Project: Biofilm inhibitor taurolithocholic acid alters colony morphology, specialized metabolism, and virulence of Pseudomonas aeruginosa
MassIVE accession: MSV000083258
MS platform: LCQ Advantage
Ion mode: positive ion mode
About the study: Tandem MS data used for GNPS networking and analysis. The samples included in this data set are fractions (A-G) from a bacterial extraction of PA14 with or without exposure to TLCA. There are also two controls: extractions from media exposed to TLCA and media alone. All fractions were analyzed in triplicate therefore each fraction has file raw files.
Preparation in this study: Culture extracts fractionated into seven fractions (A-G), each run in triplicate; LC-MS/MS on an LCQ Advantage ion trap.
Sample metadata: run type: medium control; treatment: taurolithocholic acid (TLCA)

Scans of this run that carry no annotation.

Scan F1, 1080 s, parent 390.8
strong (>30%): 148.9 166.6 278.6
medium (5-30%): 260.4
weak (<5%): 112.3 162.9 180.4 259.6

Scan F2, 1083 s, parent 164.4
strong (>30%): 131.6 132.6 135.7 149.7 150.4 164.2
medium (5-30%): 86.6 104.4 105.6 107.7 119.0 121.8 122.7 145.8 146.9 149.0

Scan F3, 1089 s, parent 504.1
strong (>30%): 198.8 209.9 372.2 377.8 390.8 418.0 427.7 435.9 436.7 462.7 495.1
medium (5-30%): 365.8 429.1 448.0

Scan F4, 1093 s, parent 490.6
strong (>30%): 266.7 360.1 378.6 457.8 462.5 490.9
medium (5-30%): 264.4 265.6 345.0 366.3 373.8 393.0 411.1 439.1 471.9 476.6 481.6 485.8

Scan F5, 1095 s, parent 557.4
strong (>30%): 348.1 408.7 442.0 445.2 490.0 499.1 502.9 538.8 539.5
medium (5-30%): 440.6 510.6 512.7 529.6 543.5

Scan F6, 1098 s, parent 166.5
strong (>30%): 119.8 133.5 134.6 148.7 152.4 166.8
medium (5-30%): 120.7 130.4 138.7 149.9
weak (<5%): 151.1

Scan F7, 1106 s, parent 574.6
strong (>30%): 512.0 518.4 537.6 547.1 555.9 565.0
medium (5-30%): 334.7 373.0 400.2 402.0 456.2 473.0 489.7 498.9 529.1 536.7 556.9 560.5 573.0
weak (<5%): 520.7

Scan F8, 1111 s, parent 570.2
strong (>30%): 360.0 561.8 570.1
medium (5-30%): 228.7 288.9 354.0 403.8 495.2 502.5 504.7 516.4 523.9 525.9 551.5 552.6
weak (<5%): 348.1

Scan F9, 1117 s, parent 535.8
strong (>30%): 325.9
medium (5-30%): 210.0 228.9 298.6 494.7 526.0 528.4
weak (<5%): 420.0

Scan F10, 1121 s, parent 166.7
strong (>30%): 119.9 133.7 134.7 152.4 166.7
medium (5-30%): 105.7 122.8 139.0 147.9 148.8 149.8 150.6

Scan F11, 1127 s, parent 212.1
strong (>30%): 150.0 164.7 194.8 200.4 211.8
medium (5-30%): 104.8 119.6 146.5 148.0 148.6 151.7 176.7 182.7 192.8
weak (<5%): 179.7

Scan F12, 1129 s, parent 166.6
strong (>30%): 119.8 148.3 152.4 166.6
medium (5-30%): 104.4 120.9 131.8 132.5 133.7 134.7 137.7 146.8
weak (<5%): 124.9

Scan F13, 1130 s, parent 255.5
strong (>30%): 236.8 238.8
medium (5-30%): 112.8 136.8 149.0 154.6 198.4 208.9 213.0 222.5 223.3 233.6 237.6 240.3 247.0 255.6
weak (<5%): 142.4 210.9

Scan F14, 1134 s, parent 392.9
strong (>30%): 148.9 149.9 166.7 167.7 261.4 278.7 279.7
medium (5-30%): 180.5 259.5 260.4 375.1
weak (<5%): 111.1 112.7 113.4 151.0 258.2 280.5 381.2

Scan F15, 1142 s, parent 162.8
strong (>30%): 104.8 162.8
medium (5-30%): 58.7 88.7 106.7 130.6 132.8 144.8

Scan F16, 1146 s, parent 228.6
strong (>30%): 210.4
medium (5-30%): 98.5 121.1 154.0 161.1 171.9 181.9 182.7 196.7 199.7 202.4 214.7 215.3 216.8 217.4
weak (<5%): 165.1 211.2

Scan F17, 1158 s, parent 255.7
strong (>30%): 209.2 236.9 238.2 238.8
medium (5-30%): 136.7 140.3 156.6 189.3 198.9 214.6 218.8 220.5 227.0 243.6
weak (<5%): 193.9 194.8 212.0

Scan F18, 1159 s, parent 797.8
strong (>30%): 411.4 517.5 562.7 573.8 715.2 720.9 747.0 798.1
medium (5-30%): 545.8 579.3 631.8 667.2 731.0 752.8 762.3 768.3

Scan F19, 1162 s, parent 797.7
strong (>30%): 567.2 731.5
medium (5-30%): 614.8 645.0 677.7 711.1 722.4 760.9

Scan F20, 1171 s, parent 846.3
strong (>30%): 553.7 720.2 759.0 779.4 837.0
medium (5-30%): 639.8 754.8

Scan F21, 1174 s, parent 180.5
strong (>30%): 148.6 162.7 180.8
medium (5-30%): 94.6 98.7 122.8 134.8 151.5 152.6 163.9 165.9 166.5

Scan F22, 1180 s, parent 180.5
strong (>30%): 162.6 180.7
medium (5-30%): 104.8 122.5 137.6 138.7 152.8 163.2 165.7

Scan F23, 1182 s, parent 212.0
strong (>30%): 131.5 148.6 149.9 183.0 200.6 212.2
medium (5-30%): 108.8 112.8 123.1 150.5 151.3 158.7 163.7 176.7 186.0 193.7 194.5 195.1 196.6

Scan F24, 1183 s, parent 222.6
strong (>30%): 176.7
medium (5-30%): 138.8 177.7 222.7
weak (<5%): 90.9 204.6

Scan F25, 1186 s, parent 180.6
strong (>30%): 148.7 162.7
medium (5-30%): 95.5 147.8 151.7 166.6
weak (<5%): 121.0 169.5

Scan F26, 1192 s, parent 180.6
strong (>30%): 162.7
medium (5-30%): 94.7 105.5 148.0 148.6 152.8 165.2 166.2 178.4 180.2
weak (<5%): 124.5

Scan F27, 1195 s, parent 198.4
strong (>30%): 165.3 180.9 183.8
medium (5-30%): 84.8 111.8 148.9 166.3 169.6 170.6

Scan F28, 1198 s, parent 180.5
strong (>30%): 162.2 162.9 180.2
medium (5-30%): 98.6 104.9 110.9 122.8 138.5 148.2 149.2 152.8 163.8 166.5
weak (<5%): 92.6 144.9 164.7

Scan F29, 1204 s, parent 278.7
strong (>30%): 204.5 278.5
medium (5-30%): 148.9 162.8 166.8 179.7 180.5 221.9 232.7 250.6 262.0 264.2

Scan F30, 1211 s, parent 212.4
strong (>30%): 130.9 148.7 149.8 176.6 179.6 184.0 194.5 200.7
medium (5-30%): 85.8 140.7 167.7 184.8 193.2 212.6

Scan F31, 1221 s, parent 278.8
strong (>30%): 149.0 166.6 204.6
medium (5-30%): 124.4 203.9 248.5 260.7 261.7 264.6 268.9 278.8
weak (<5%): 206.1 220.6 222.6 239.2 251.1

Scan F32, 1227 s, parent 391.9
strong (>30%): 148.9 166.7 278.6
medium (5-30%): 259.8 260.5
weak (<5%): 112.5 149.6 180.6

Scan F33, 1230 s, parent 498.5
strong (>30%): 386.6 424.7
medium (5-30%): 247.7 256.8 314.9 364.9 452.9 453.9 462.0 463.1 470.0 480.5 498.8
weak (<5%): 396.1 428.0

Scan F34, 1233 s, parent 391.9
strong (>30%): 148.9 166.7 278.7
medium (5-30%): 259.6 260.4
weak (<5%): 112.6 149.9

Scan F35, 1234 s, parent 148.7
strong (>30%): 116.5 134.5
medium (5-30%): 115.7 129.8 130.7 148.9
weak (<5%): 101.5 104.8

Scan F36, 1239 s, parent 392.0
strong (>30%): 148.9 166.7 278.7
medium (5-30%): 260.3
weak (<5%): 112.4 163.0 180.5

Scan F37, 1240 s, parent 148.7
strong (>30%): 116.6 134.4 148.6
medium (5-30%): 115.8 129.7 130.6
weak (<5%): 114.9

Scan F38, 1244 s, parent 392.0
strong (>30%): 148.9 166.7 260.4 278.6
weak (<5%): 112.5 149.9 162.8 166.1 259.6 279.6

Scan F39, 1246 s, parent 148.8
strong (>30%): 116.6 134.4
medium (5-30%): 129.7 148.6
weak (<5%): 106.5 131.1

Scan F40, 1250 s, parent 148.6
strong (>30%): 116.4 134.5
medium (5-30%): 130.0 148.7
weak (<5%): 104.6 131.0 133.8

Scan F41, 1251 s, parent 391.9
strong (>30%): 148.9 166.7 278.6
medium (5-30%): 180.7 259.9 260.5
weak (<5%): 112.6 277.8

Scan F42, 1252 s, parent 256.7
strong (>30%): 94.7 143.9 238.9 242.6 256.9
medium (5-30%): 126.7 156.9 159.0 171.6 206.9 210.8 220.9 224.8
weak (<5%): 159.9 240.2

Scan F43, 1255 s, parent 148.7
strong (>30%): 116.5 134.5
medium (5-30%): 115.7 129.7 148.7
weak (<5%): 101.7 104.8 120.6 133.6

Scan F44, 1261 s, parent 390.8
strong (>30%): 148.9 166.7 278.7
medium (5-30%): 163.0 260.3
weak (<5%): 277.9

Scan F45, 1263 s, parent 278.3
strong (>30%): 148.7 204.6 232.7 250.3 260.8 261.6
medium (5-30%): 158.8 166.1 242.5 246.3 263.5 264.8 267.7

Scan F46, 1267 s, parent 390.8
strong (>30%): 148.9 166.7 278.7
medium (5-30%): 180.7 259.9 260.6 278.0
weak (<5%): 112.6

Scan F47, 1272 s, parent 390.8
strong (>30%): 148.9 166.7 278.6
medium (5-30%): 260.5
weak (<5%): 112.4 180.6 259.8

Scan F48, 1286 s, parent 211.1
strong (>30%): 148.8
medium (5-30%): 110.6 167.0 183.0 210.9
weak (<5%): 105.1 183.6 192.4 193.3 196.6

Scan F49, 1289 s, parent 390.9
strong (>30%): 148.9 166.7 278.7
medium (5-30%): 260.5
weak (<5%): 180.6 278.0

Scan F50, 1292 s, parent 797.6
strong (>30%): 765.8 779.0
medium (5-30%): 253.0 617.2 642.5 760.7 781.6
weak (<5%): 754.2

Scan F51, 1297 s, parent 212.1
strong (>30%): 194.8
medium (5-30%): 111.9 127.9 148.9 149.7 165.9 176.7 211.8
weak (<5%): 166.6 192.8 197.0

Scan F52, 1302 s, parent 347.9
strong (>30%): 114.6 274.6 302.1 330.9 332.9
medium (5-30%): 168.7 229.9 240.9 272.7 288.0 296.4 328.6 348.3

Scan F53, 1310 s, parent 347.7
strong (>30%): 230.8 261.9 286.8 329.6 348.1
medium (5-30%): 148.6 284.6 317.7

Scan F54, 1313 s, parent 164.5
strong (>30%): 132.6 146.8 164.8
medium (5-30%): 88.8 103.6 104.7 107.8 120.7 137.0 150.6

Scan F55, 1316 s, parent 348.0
strong (>30%): 234.9 330.4 347.9
medium (5-30%): 130.0 146.9 231.0 272.8 312.0

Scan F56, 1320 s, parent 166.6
strong (>30%): 119.9 134.6 152.6
medium (5-30%): 124.8 138.2 138.9 147.6 148.6 150.3 151.5 156.7 166.5
weak (<5%): 94.7 133.3 146.2

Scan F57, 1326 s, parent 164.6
strong (>30%): 102.9 132.7 150.4
medium (5-30%): 119.2 120.5 134.0 137.0 146.5 160.9 164.4

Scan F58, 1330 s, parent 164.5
strong (>30%): 108.7 132.7 149.6 150.3 164.7
medium (5-30%): 136.9 147.4

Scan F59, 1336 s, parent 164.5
strong (>30%): 132.6 150.4 164.5
medium (5-30%): 102.8 120.8 133.5 146.7

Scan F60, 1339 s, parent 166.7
strong (>30%): 119.8 134.6 152.5 166.6
medium (5-30%): 133.8 139.5 150.8 151.7 154.6
weak (<5%): 148.7
